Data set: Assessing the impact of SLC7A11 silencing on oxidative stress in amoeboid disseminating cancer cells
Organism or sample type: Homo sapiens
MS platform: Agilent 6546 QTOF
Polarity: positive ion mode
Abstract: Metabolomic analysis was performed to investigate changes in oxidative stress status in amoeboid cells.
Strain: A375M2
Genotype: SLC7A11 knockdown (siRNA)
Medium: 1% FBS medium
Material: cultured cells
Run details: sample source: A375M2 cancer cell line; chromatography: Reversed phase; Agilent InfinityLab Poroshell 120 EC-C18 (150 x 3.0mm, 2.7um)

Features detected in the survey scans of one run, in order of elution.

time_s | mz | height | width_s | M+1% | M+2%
744 | 1158.358 | 1.0e4 | 12 | - | -
744 | 1326.770 | 1.0e4 | 17 | - | -
744 | 1044.413 | 9.7e3 | 14 | - | -
744 | 1162.240 | 9.6e3 | 8 | - | -
744 | 1277.281 | 9.5e3 | 13 | - | -
744 | 1179.571 | 9.4e3 | 11 | - | -
744 | 1308.147 | 9.3e3 | 5 | - | -
744 | 1177.354 | 9.2e3 | 12 | 108 | -
744 | 933.839 | 9.0e3 | 5 | - | -
744 | 1045.921 | 9.0e3 | 8 | - | -
744 | 1142.906 | 8.6e3 | 11 | 132 | -
744 | 1162.123 | 8.6e3 | 8 | 128 | -
744 | 1277.837 | 8.6e3 | 10 | - | -
744 | 1180.024 | 8.6e3 | 9 | - | -
744 | 1324.769 | 8.6e3 | 11 | - | -
744 | 1485.200 | 8.3e3 | 14 | - | -
744 | 1300.537 | 8.2e3 | 9 | - | -
744 | 947.385 | 8.1e3 | 9 | - | -
744 | 951.206 | 8.0e3 | 7 | - | -
744 | 854.202 | 7.2e3 | 14 | - | -
745 | 1040.129 | 2.6e4 | 11 | - | -
745 | 931.574 | 2.6e4 | 13 | - | -
745 | 1460.613 | 2.5e4 | 12 | - | -
745 | 1040.026 | 2.5e4 | 8 | - | -
745 | 931.756 | 2.4e4 | 11 | - | -
745 | 1460.038 | 2.3e4 | 12 | 39 | -
745 | 1280.530 | 2.2e4 | 12 | - | -
745 | 931.846 | 2.2e4 | 9 | - | -
745 | 1023.032 | 2.2e4 | 11 | - | -
745 | 1138.143 | 2.0e4 | 9 | 176 | -
745 | 1300.284 | 2.0e4 | 14 | - | -
745 | 931.479 | 2.0e4 | 13 | - | -
745 | 852.113 | 1.9e4 | 8 | 102 | -
745 | 1485.462 | 1.9e4 | 10 | - | -
745 | 1460.757 | 1.9e4 | 11 | - | -
745 | 1026.324 | 1.9e4 | 9 | 98 | -
745 | 1026.724 | 1.8e4 | 14 | - | -
745 | 1155.249 | 1.8e4 | 12 | 170 | -
745 | 1160.136 | 1.8e4 | 12 | - | -
745 | 1140.249 | 1.7e4 | 11 | 74 | -
